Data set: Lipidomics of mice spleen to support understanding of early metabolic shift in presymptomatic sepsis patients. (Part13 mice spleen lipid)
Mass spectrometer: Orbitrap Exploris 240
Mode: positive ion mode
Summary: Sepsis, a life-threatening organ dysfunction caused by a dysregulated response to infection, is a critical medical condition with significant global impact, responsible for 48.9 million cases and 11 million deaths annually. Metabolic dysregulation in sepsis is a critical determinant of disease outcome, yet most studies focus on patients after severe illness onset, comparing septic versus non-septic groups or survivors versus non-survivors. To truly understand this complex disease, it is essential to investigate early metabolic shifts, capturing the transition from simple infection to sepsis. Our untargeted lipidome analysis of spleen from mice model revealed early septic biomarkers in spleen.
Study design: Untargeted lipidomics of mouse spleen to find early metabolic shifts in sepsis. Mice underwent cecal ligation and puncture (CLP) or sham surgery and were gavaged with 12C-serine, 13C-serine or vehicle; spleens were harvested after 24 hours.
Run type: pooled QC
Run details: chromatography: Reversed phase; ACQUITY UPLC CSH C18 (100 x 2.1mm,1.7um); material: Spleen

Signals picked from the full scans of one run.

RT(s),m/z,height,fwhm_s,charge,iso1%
135,505.087,3.0e6,10,1,41
135,228.196,2.6e6,4,1,17
135,375.095,2.4e6,4,1,20
135,431.159,1.5e6,5,1,37
135,445.400,8.7e5,4,1,39
135,575.105,7.8e5,7,-,-
135,226.180,6.0e5,3,-,-
135,642.174,5.4e5,4,1,56
135,469.115,5.3e5,3,-,-
135,476.217,5.9e6,4,1,39
135,431.384,2.4e6,3,1,29
135,459.415,2.0e6,4,1,36
135,490.232,8.0e5,4,1,32
136,658.206,5.8e5,6,1,60
137,718.172,2.3e6,5,1,58
137,732.188,8.3e5,4,1,67
137,711.070,6.2e5,4,-,-
137,746.203,5.4e5,3,1,70
137,561.053,1.7e6,4,1,45
137,545.079,1.1e6,4,1,56
137,582.172,1.1e6,5,1,56
138,568.155,4.4e6,5,1,52
138,521.117,7.6e5,4,1,48
139,522.204,4.9e5,22,1,41
139,494.173,1.1e6,3,1,42
140,477.146,5.0e5,5,-,-
140,538.387,5.0e5,5,1,29
141,466.329,1.2e6,5,1,20
141,874.484,7.7e5,4,1,76
142,463.131,3.5e6,6,1,42
142,480.157,3.1e6,5,1,39
142,547.083,1.6e6,5,1,46
142,424.415,1.6e6,4,1,28
142,687.166,7.2e5,5,1,67
142,669.156,7.1e5,7,1,66
143,704.193,4.2e6,5,1,66
143,415.037,7.4e5,8,-,-
143,466.426,8.5e5,5,1,35
143,732.224,6.8e5,6,-,-
143,760.256,6.7e5,6,1,69
143,733.224,5.4e5,6,1,51
144,579.106,2.1e6,5,1,50
145,597.116,4.6e6,4,1,53
145,718.172,1.9e6,3,1,70
145,746.203,9.5e5,3,1,68
146,539.147,3.1e6,5,1,34
146,568.192,7.7e5,5,1,60
146,433.084,6.8e5,5,1,25
146,489.146,6.3e5,5,1,40
146,359.028,6.2e5,5,1,30
146,642.175,5.8e5,7,-,-
146,241.074,5.7e5,4,-,-
147,596.223,3.3e6,5,1,57
147,575.105,3.0e6,5,1,52
147,299.062,2.5e6,5,-,-
147,431.384,1.6e6,5,1,28
147,357.049,1.6e6,5,1,35
147,610.238,6.9e5,4,1,63
147,244.191,6.3e5,4,1,15
147,559.131,4.3e6,3,1,48
147,459.416,2.3e6,4,1,26
147,228.196,1.9e6,4,1,13
147,445.400,7.9e5,4,1,24
147,281.051,7.4e5,5,-,-
147,250.178,5.4e5,4,-,-
147,300.061,5.2e5,5,-,-
148,484.436,9.7e5,5,1,37
151,704.193,2.4e6,6,1,62
152,405.245,5.8e5,4,-,-
154,614.143,4.7e6,5,1,54
154,597.116,3.3e6,5,1,54
154,642.174,9.9e5,5,1,56
156,469.081,6.4e6,5,1,41
156,429.089,6.0e6,5,1,37
156,464.126,4.4e6,5,1,41
156,485.055,2.0e6,5,1,38
156,431.068,9.0e5,6,1,37
156,547.402,9.0e5,5,1,35
156,474.313,4.8e5,4,1,31
159,340.394,6.0e5,5,1,23
160,519.139,3.2e6,5,1,48
160,461.115,6.2e5,4,1,37
160,410.399,2.0e6,4,1,30
160,704.193,1.8e6,6,1,60
162,690.140,1.7e6,4,1,60
164,297.279,7.4e5,4,1,23
165,530.376,1.0e6,4,1,34
165,457.287,5.7e5,4,1,30
168,582.208,3.1e6,5,1,52
169,519.139,3.2e6,5,1,47
169,559.132,9.8e5,5,1,55
169,575.105,8.8e5,5,1,47
172,614.142,1.6e6,4,1,58
172,704.192,1.5e6,6,1,59
175,685.258,3.2e6,9,-,-
176,375.096,5.9e6,6,-,-
176,227.022,5.8e6,4,-,-
176,644.208,2.8e6,9,-,-
177,359.028,6.8e6,5,-,-
177,577.126,5.4e6,5,-,-
177,281.052,4.5e6,6,-,-
177,207.033,4.4e6,5,-,-
177,315.093,4.3e6,6,-,-
177,686.256,3.9e6,7,-,-
177,672.204,3.5e6,6,-,-
177,227.450,3.5e6,6,-,-
177,226.042,3.2e6,5,-,-
177,684.258,6.3e6,8,-,-
177,642.210,5.4e6,7,-,-
177,248.059,4.7e6,5,-,-
177,652.123,4.4e6,8,-,-
177,308.026,3.1e6,6,-,-
178,655.206,3.7e6,7,-,-
179,673.242,3.6e6,8,-,-
182,764.159,2.4e6,5,-,-
182,312.362,1.6e6,3,-,-
182,681.495,9.5e5,2,-,-
182,767.157,6.5e5,3,-,-
182,367.227,5.4e5,3,-,-
183,588.418,2.5e6,3,1,51
183,515.329,2.5e6,3,-,-
183,747.591,2.2e6,3,-,-
183,579.106,2.0e6,4,1,45
183,704.190,2.0e6,3,1,59
183,597.117,1.7e6,4,-,-
184,760.256,1.1e6,5,-,-
184,659.481,9.0e5,3,2,55
184,761.256,8.9e5,3,1,60
184,854.210,7.6e5,3,1,68
184,385.117,6.1e5,3,-,-
186,688.162,5.3e6,5,1,64
186,671.135,3.6e6,4,1,61
186,778.212,1.3e6,5,1,74
186,582.207,1.1e6,5,-,-
186,744.224,8.2e5,4,1,58
186,716.192,6.9e5,3,-,-
186,834.275,5.1e5,4,-,-
187,559.131,7.4e5,3,1,45
187,637.468,6.8e5,4,2,117
187,654.125,6.6e5,5,-,-
187,575.106,5.8e5,3,1,46
187,792.191,8.5e5,3,1,73
187,820.222,7.7e5,3,1,61
187,769.116,6.5e5,3,-,-
187,655.124,5.3e5,4,1,34
188,764.159,5.8e6,3,1,66
188,615.456,7.4e5,4,2,59
188,994.490,7.1e5,3,1,78
189,729.122,1.2e6,3,1,64
189,769.575,2.5e6,5,1,43
189,370.368,7.3e5,3,-,-
190,739.606,6.7e6,3,1,40
190,557.443,5.2e6,3,2,57
190,741.641,3.4e6,5,-,-
190,443.268,3.4e6,6,1,26
190,763.566,2.8e6,6,1,41
190,359.316,2.7e6,5,1,23
190,341.305,2.5e6,5,1,22
190,736.597,2.5e6,3,2,82
190,770.535,2.2e6,4,1,49
190,746.595,2.1e6,6,-,-
190,397.272,1.9e6,3,1,21
190,840.158,1.7e6,4,1,85
190,791.548,1.5e6,4,1,52
190,741.580,1.3e6,4,1,54
190,818.566,1.2e6,3,1,58
190,785.599,8.9e5,4,1,51
190,371.240,7.2e5,6,1,29
190,741.093,7.0e5,3,-,-
190,853.538,6.9e5,5,1,51
190,1121.865,6.7e5,3,-,-
190,704.191,6.6e5,6,-,-
190,593.442,6.3e5,3,2,62
190,768.578,5.8e5,4,-,-
190,762.568,6.0e5,5,-,-
190,427.290,5.8e5,5,1,30
191,447.099,3.0e6,4,-,-
191,373.081,1.3e6,7,1,28
191,655.102,5.7e5,3,-,-
192,431.068,2.5e6,3,-,-
192,357.049,1.4e6,5,1,29
192,706.169,1.3e6,3,1,62
192,770.667,9.6e5,6,1,55
192,695.096,8.7e5,3,1,60
192,524.129,8.5e5,3,-,-
192,597.116,3.8e6,4,-,-
192,598.116,2.4e6,4,-,-
192,579.106,2.2e6,7,-,-
192,599.114,1.7e6,4,1,39
192,798.699,1.4e6,3,1,45
192,656.190,1.4e6,4,1,60
192,580.106,1.3e6,7,1,55
192,571.429,9.3e5,3,-,-
192,511.257,9.1e5,6,-,-
192,718.171,8.0e5,3,1,60
192,433.065,7.8e5,3,-,-
193,642.174,3.4e6,3,1,52
194,359.029,3.4e6,4,1,34
194,564.251,3.0e6,4,1,46
194,543.133,1.9e6,3,-,-
